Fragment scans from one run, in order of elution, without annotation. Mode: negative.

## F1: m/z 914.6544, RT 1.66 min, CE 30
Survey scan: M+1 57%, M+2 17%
810.647 | 100 / 914.648 | 72 / 103.006 | 7 / 630.590 | 5 / 766.541 | 3 / 766.583 | 3 / 750.517 | 3

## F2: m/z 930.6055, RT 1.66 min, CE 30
856.575 | 100 / 750.543 | 25 / 327.228 | 16 / 930.615 | 13 / 674.350 | 9 / 673.344 | 6 / 397.131 | 5 / 811.497 | 4 / 656.320 | 4 / 283.245 | 3 / 856.509 | 3 / 415.162 | 3 / 273.185 | 3 / 398.133 | 2 / 860.956 | 2

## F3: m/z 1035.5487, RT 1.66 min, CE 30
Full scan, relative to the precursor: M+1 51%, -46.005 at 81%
1035.542 | 100 / 103.003 | 61 / 931.550 | 46 / 655.335 | 34 / 673.344 | 24 / 931.509 | 20 / 75.010 | 10 / 275.195 | 9 / 856.580 | 6

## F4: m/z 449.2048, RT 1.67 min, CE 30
61.989 | 100 / 269.254 | 52

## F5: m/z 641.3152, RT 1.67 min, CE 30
103.003 | 100 / 556.281 | 66 / 75.009 | 34 / 556.309 | 25

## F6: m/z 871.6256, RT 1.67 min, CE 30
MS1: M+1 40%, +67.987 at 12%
811.655 | 100 / 871.622 | 13 / 61.990 | 7 / 778.569 | 5 / 797.599 | 5 / 708.523 | 3 / 810.651 | 2 / 709.515 | 2

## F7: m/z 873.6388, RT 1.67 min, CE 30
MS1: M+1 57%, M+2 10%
873.643 | 100 / 61.989 | 67 / 813.645 | 20 / 810.645 | 9 / 811.658 | 6 / 335.216 | 4 / 799.532 | 2 / 796.578 | 2

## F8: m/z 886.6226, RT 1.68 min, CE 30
782.619 | 100 / 826.685 | 17 / 812.576 | 16 / 103.004 | 10 / 873.663 | 6

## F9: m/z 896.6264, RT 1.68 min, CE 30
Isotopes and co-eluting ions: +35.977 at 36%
822.608 | 100 / 822.584 | 73 / 896.625 | 32 / 792.591 | 29 / 331.271 | 14 / 797.642 | 11 / 733.516 | 9 / 836.677 | 8 / 836.545 | 6 / 822.705 | 6 / 777.556 | 6 / 734.505 | 6 / 697.505 | 5 / 846.594 | 4 / 792.556 | 4 / 780.579 | 4 / 654.472 | 3 / 283.257 | 3 / 95.960 | 3

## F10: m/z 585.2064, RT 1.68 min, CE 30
509.203 | 100 / 289.175 | 29 / 253.098 | 27 / 481.200 | 25 / 482.217 | 19 / 289.187 | 10 / 75.014 | 2

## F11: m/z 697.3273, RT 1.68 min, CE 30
573.305 | 100 / 169.087 | 37 / 697.335 | 28 / 661.361 | 23 / 355.003 | 17 / 617.326 | 17 / 573.270 | 11 / 187.097 | 8 / 273.188 | 8 / 253.092 | 7 / 617.301 | 6 / 151.074 | 6 / 571.461 | 4 / 97.067 | 3

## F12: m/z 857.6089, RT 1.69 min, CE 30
797.638 | 100 / 857.602 | 46 / 783.607 | 39 / 61.988 | 29 / 782.600 | 13 / 783.547 | 9 / 818.604 | 7 / 818.581 | 6 / 796.646 | 5 / 780.587 | 5 / 795.608 | 4 / 783.654 | 3 / 327.228 | 3 / 811.632 | 2 / 781.599 | 2 / 306.245 | 2

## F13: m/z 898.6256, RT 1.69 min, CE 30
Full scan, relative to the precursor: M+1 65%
898.617 | 100 / 794.601 | 92 / 735.534 | 80 / 736.546 | 70 / 794.629 | 69 / 824.615 | 37 / 838.697 | 30 / 709.519 | 22 / 779.564 | 18 / 779.601 | 18 / 103.001 | 13 / 823.582 | 13 / 810.651 | 11 / 824.587 | 9 / 303.244 | 9 / 794.661 | 7 / 103.008 | 6 / 75.010 | 6 / 303.227 | 4 / 737.550 | 3

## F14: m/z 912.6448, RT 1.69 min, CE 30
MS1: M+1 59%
912.645 | 100 / 808.646 | 72 / 808.618 | 27 / 723.519 | 24 / 838.578 | 16 / 103.002 | 15 / 634.359 | 11 / 276.198 | 9 / 116.930 | 8 / 75.012 | 8 / 145.014 | 4 / 277.216 | 4 / 114.937 | 4 / 862.517 | 3 / 808.578 | 3

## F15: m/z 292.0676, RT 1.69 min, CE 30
75.010 | 100 / 103.003 | 51 / 124.009 | 45 / 106.985 | 10 / 44.999 | 7 / 155.977 | 6 / 80.968 | 6 / 87.006 | 5 / 61.989 | 3

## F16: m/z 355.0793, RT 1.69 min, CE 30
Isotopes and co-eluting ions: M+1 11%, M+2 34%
319.235 | 100 / 319.217 | 29 / 337.249 | 27 / 169.079 | 9 / 143.035 | 9

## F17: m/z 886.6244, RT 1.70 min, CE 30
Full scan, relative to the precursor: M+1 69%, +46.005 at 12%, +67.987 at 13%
782.619 | 100 / 886.624 | 34 / 778.563 | 22 / 103.005 | 17 / 812.551 | 13 / 826.670 | 6 / 782.530 | 6 / 826.706 | 4 / 810.638 | 4 / 810.660 | 4 / 796.623 | 4 / 778.594 | 4 / 75.007 | 2 / 782.752 | 2

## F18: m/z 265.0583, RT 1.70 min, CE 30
96.961 | 100 / 75.010 | 3

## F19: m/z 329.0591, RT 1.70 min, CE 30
195.017 | 100 / 253.094 | 91 / 151.028 | 42 / 195.031 | 24 / 59.016 | 18 / 207.090 | 16 / 87.008 | 13 / 61.991 | 7

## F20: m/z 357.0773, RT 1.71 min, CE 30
134.052 | 100 / 135.050 | 90 / 59.014 | 53 / 177.095 | 46

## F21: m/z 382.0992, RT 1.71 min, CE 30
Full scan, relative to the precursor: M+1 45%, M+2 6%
61.989 | 100 / 202.149 | 26 / 201.149 | 7 / 196.050 | 5

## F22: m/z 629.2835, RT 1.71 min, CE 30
404.258 | 100 / 116.928 | 11

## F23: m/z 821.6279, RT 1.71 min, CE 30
783.629 | 100 / 783.577 | 90 / 303.229 | 12

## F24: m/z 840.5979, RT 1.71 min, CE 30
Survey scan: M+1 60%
766.567 | 100 / 780.611 | 40 / 790.565 | 34 / 780.591 | 20 / 766.510 | 20 / 303.240 | 8 / 779.561 | 7 / 600.547 | 7 / 766.624 | 5 / 790.519 | 4

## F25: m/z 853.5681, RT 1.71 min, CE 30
779.577 | 100 / 779.602 | 19 / 778.575 | 6 / 853.563 | 4 / 791.575 | 3 / 301.217 | 2 / 302.217 | 2

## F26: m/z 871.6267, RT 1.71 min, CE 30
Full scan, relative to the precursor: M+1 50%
811.652 | 100 / 871.632 | 21 / 61.988 | 18 / 810.648 | 8 / 708.513 | 4 / 767.573 | 4 / 811.734 | 3 / 709.512 | 3 / 797.592 | 2 / 752.549 | 2

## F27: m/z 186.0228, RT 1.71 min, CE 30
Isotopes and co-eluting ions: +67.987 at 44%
79.956 | 100 / 171.000 | 58 / 69.000 | 46 / 99.011 | 33 / 79.964 | 20 / 42.000 | 14

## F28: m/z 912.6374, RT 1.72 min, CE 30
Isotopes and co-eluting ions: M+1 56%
808.637 | 100 / 810.650 | 88 / 912.645 | 73 / 723.523 | 32 / 103.002 | 24 / 862.536 | 10 / 75.009 | 9 / 834.526 | 8 / 810.702 | 8 / 750.546 | 7 / 143.036 | 4 / 830.521 | 4 / 808.681 | 4 / 749.520 | 4

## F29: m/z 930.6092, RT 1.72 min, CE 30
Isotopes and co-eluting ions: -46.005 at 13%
856.581 | 100 / 750.547 | 25 / 930.617 | 22 / 327.232 | 13 / 856.695 | 8 / 674.350 | 6 / 397.132 | 4 / 811.509 | 4 / 273.193 | 3 / 673.352 | 2 / 275.203 | 2 / 283.253 | 2

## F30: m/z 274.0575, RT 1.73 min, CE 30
195.928 | 100 / 150.035 | 88 / 42.000 | 12

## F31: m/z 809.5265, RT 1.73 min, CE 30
629.565 | 100 / 809.526 | 56 / 628.549 | 27 / 752.545 | 22 / 791.513 | 11 / 647.598 | 10 / 303.234 | 9 / 179.054 | 9

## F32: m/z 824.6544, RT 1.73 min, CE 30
750.547 | 100 / 824.649 | 7 / 301.217 | 4

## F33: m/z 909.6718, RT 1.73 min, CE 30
810.653 | 100 / 720.496 | 30 / 275.202 | 27 / 379.110 | 22 / 655.321 | 21 / 722.513 | 13 / 835.491 | 12 / 818.565 | 11 / 805.557 | 11 / 98.025 | 11 / 397.134 | 10 / 819.596 | 9 / 746.494 | 8 / 835.635 | 7 / 141.017 | 7 / 835.604 | 6 / 415.160 | 4 / 857.614 | 3 / 397.156 | 2

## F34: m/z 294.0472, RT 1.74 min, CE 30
75.009 | 100 / 124.008 | 75 / 230.180 | 57 / 61.989 | 35 / 80.969 | 20 / 102.998 | 11 / 103.006 | 8

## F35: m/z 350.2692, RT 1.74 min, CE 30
170.091 | 100 / 169.085 | 68 / 61.987 | 41 / 161.046 | 39 / 88.039 | 32 / 83.046 | 28 / 88.046 | 17 / 251.079 | 10 / 126.106 | 7

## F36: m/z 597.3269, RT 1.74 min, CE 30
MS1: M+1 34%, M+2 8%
301.218 | 100 / 253.091 | 16 / 257.225 | 5

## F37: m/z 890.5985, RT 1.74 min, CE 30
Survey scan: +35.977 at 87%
816.550 | 100 / 890.601 | 64 / 830.598 | 38 / 808.655 | 23 / 830.636 | 20 / 808.628 | 17 / 863.550 | 11 / 732.510 | 10 / 780.599 | 8 / 808.503 | 5 / 863.583 | 4 / 828.631 | 3

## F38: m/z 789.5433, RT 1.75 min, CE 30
61.988 | 100 / 782.606 | 92 / 789.534 | 88 / 782.641 | 21 / 757.525 | 21 / 707.493 | 20 / 782.724 | 17 / 533.165 | 14

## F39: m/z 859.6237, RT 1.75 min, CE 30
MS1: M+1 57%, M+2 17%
61.989 | 100 / 859.621 | 96 / 780.592 | 42 / 785.573 | 13 / 785.597 | 8 / 854.613 | 7 / 809.672 | 7 / 798.639 | 4 / 797.614 | 4 / 783.588 | 4 / 327.226 | 3 / 856.870 | 3 / 780.634 | 3 / 854.552 | 2

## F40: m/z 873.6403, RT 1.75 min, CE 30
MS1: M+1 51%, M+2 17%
873.648 | 100 / 61.989 | 73 / 813.644 | 11 / 823.585 | 2 / 812.650 | 2 / 768.570 | 2 / 335.223 | 2

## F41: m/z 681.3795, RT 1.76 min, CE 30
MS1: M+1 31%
169.088 | 100 / 275.200 | 43 / 301.226 | 27 / 577.244 | 26 / 301.215 | 23 / 253.092 | 18 / 377.248 | 17 / 395.259 | 15 / 259.084 | 10 / 379.145 | 7 / 141.089 | 6 / 171.105 | 6 / 377.239 | 5 / 273.177 | 4 / 273.193 | 4 / 171.097 | 3

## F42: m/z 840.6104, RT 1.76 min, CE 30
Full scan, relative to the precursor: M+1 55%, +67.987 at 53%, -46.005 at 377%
780.587 | 100 / 766.553 | 67 / 840.615 | 21 / 790.546 | 18 / 782.613 | 17 / 818.602 | 13 / 818.577 | 8 / 303.229 | 7 / 794.615 | 5 / 779.592 | 4 / 766.623 | 4

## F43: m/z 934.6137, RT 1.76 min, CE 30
808.632 | 100 / 860.526 | 72 / 794.587 | 50 / 397.132 | 47 / 658.341 | 36 / 379.122 | 34 / 682.371 | 31 / 676.367 | 30 / 141.017 | 28 / 276.217 | 27 / 808.678 | 20 / 751.529 | 19 / 750.560 | 19 / 399.146 | 19 / 122.976 | 18 / 301.218 | 12 / 676.330 | 12 / 674.346 | 12 / 143.030 | 8 / 61.990 | 7 / 934.606 | 7 / 206.989 | 7

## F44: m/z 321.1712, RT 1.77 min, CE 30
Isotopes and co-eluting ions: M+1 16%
176.970 | 100 / 149.093 | 87 / 129.056 | 85 / 158.960 | 76 / 141.055 | 71 / 83.049 | 58 / 59.015 | 55 / 179.105 | 30 / 165.093 | 29 / 125.060 | 25 / 109.034 | 24 / 230.976 | 23 / 95.048 | 22 / 195.012 | 21 / 81.034 | 20 / 135.081 | 17 / 123.077 | 17 / 81.042 | 14 / 69.032 | 12

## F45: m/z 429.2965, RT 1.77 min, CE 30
429.298 | 100 / 385.313 | 87 / 411.039 | 30 / 169.083 | 29 / 125.094 | 25 / 61.988 | 23 / 57.977 | 17

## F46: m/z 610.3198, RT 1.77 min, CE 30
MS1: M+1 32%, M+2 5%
98.024 | 100 / 54.033 | 10 / 275.199 | 7 / 52.024 | 5

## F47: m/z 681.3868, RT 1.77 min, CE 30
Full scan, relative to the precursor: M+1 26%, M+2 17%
169.088 | 100 / 253.091 | 46 / 275.199 | 42 / 301.215 | 37 / 377.245 | 31 / 577.228 | 17 / 577.261 | 11 / 170.083 | 8 / 299.037 | 8 / 255.102 | 8 / 171.100 | 7 / 171.092 | 6 / 379.130 | 6 / 257.217 | 3 / 254.096 | 3 / 170.096 | 2

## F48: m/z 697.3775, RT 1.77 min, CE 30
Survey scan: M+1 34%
573.308 | 100 / 169.086 | 76 / 253.092 | 27 / 187.099 | 24 / 661.344 | 17 / 661.372 | 16 / 151.076 | 15 / 273.191 | 15 / 637.286 | 12 / 125.100 | 10 / 617.341 | 7 / 229.199 | 5 / 637.257 | 5 / 187.021 | 5 / 57.034 | 5 / 97.066 | 4 / 573.340 | 3 / 573.564 | 3 / 186.026 | 3 / 59.015 | 3 / 71.048 | 2 / 43.019 | 2

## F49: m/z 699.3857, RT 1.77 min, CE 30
573.312 | 100 / 397.138 | 90 / 617.332 | 68 / 496.444 | 32 / 275.203 | 29 / 187.095 | 29 / 169.086 | 29 / 301.220 | 25 / 575.319 | 21 / 573.281 | 17 / 415.151 | 16 / 661.351 | 14 / 170.095 | 12 / 97.066 | 9 / 253.205 | 8 / 125.101 | 8 / 301.210 | 6 / 253.094 | 6 / 57.033 | 5 / 43.019 | 5 / 143.031 | 4 / 415.133 | 4

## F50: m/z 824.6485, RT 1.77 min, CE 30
750.551 | 100 / 824.660 | 6 / 301.214 | 4

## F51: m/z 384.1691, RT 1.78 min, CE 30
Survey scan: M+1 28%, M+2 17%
61.989 | 100 / 348.255 | 80 / 96.959 | 16 / 185.119 | 12 / 115.091 | 10 / 366.262 | 9

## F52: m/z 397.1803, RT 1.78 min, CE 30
61.990 | 100 / 229.091 | 66 / 145.088 | 63 / 181.124 | 47 / 127.075 | 30 / 59.013 | 27 / 95.054 | 26 / 173.012 | 23 / 139.075 | 21 / 179.038 | 12 / 171.108 | 11

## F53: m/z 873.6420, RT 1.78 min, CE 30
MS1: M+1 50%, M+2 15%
873.645 | 100 / 61.989 | 58 / 813.661 | 10 / 870.883 | 3 / 845.658 | 3 / 769.588 | 3 / 811.653 | 2 / 783.598 | 1 / 799.623 | 1 / 798.551 | 1

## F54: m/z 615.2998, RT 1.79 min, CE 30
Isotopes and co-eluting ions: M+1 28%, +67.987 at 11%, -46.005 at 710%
103.006 | 100 / 75.010 | 30 / 275.202 | 11 / 242.861 | 5 / 240.919 | 4 / 239.987 | 4 / 243.809 | 2 / 104.006 | 2

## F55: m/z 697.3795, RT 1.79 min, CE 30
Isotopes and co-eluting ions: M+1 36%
573.305 | 100 / 617.337 | 57 / 169.085 | 54 / 253.092 | 26 / 187.097 | 21 / 637.292 | 18 / 273.187 | 18 / 151.077 | 13 / 661.353 | 12 / 275.055 | 10 / 661.340 | 9 / 125.095 | 8 / 617.388 | 8 / 185.086 | 8 / 187.028 | 6 / 59.015 | 4 / 97.066 | 4 / 187.113 | 3 / 57.037 | 3 / 697.379 | 2

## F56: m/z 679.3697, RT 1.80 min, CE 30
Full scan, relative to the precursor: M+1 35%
169.087 | 100 / 273.184 | 25 / 253.090 | 19 / 509.274 | 11 / 125.100 | 5 / 253.115 | 4 / 229.196 | 4 / 531.268 | 3

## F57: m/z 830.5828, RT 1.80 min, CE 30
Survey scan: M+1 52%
830.588 | 100 / 780.593 | 64 / 756.578 | 45 / 794.614 | 22 / 726.545 | 15 / 778.581 | 13 / 812.663 | 11 / 103.004 | 6 / 812.568 | 6 / 726.569 | 6 / 709.512 | 6 / 61.990 | 5 / 783.619 | 4 / 784.611 | 4 / 303.232 | 4 / 794.642 | 3 / 770.612 | 3 / 755.563 | 3 / 753.567 | 3 / 748.537 | 3 / 770.590 | 2 / 494.369 | 2

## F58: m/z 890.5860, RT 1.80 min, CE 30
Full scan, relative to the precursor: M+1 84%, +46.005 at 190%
808.611 | 100 / 816.560 | 50 / 830.620 | 45 / 816.542 | 32 / 830.599 | 27 / 808.682 | 21 / 822.631 | 16 / 816.589 | 16 / 808.649 | 16 / 780.595 | 16 / 816.515 | 11 / 327.239 | 3

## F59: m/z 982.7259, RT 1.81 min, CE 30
982.723 | 100 / 780.594 | 81 / 808.647 | 50 / 812.649 | 44 / 810.645 | 40 / 794.608 | 39 / 794.630 | 31 / 811.669 | 24 / 922.613 | 18 / 217.003 | 16 / 779.576 | 14 / 782.614 | 11 / 890.537 | 9 / 754.571 | 8 / 796.628 | 6 / 794.570 | 6 / 187.025 | 5 / 169.090 | 5 / 186.018 | 4 / 812.604 | 3 / 811.645 | 3 / 794.682 | 3

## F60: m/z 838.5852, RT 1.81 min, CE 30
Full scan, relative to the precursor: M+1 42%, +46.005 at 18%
764.535 | 100 / 750.543 | 65 / 778.576 | 44 / 838.579 | 34 / 824.579 | 20 / 778.481 | 17 / 824.667 | 11 / 778.250 | 7 / 824.641 | 5 / 764.615 | 5 / 301.220 | 4 / 301.205 | 3 / 534.235 | 3

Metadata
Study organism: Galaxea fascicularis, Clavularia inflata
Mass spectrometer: ABI Sciex 6600 TripleTOF
Run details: method: HILIC, negative mode; material: whole coral holobiont; treatment: heat stress (33 °C); time: 72 h; chromatography: HILIC; ACQUITY UPLC BEH Amide (100 x 2.1mm,1.7um)
Data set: Lineage-Specific Thermal Tolerance Mechanisms in Stony and Soft Corals: Insights from Photophysiology and Metabolomics
Repository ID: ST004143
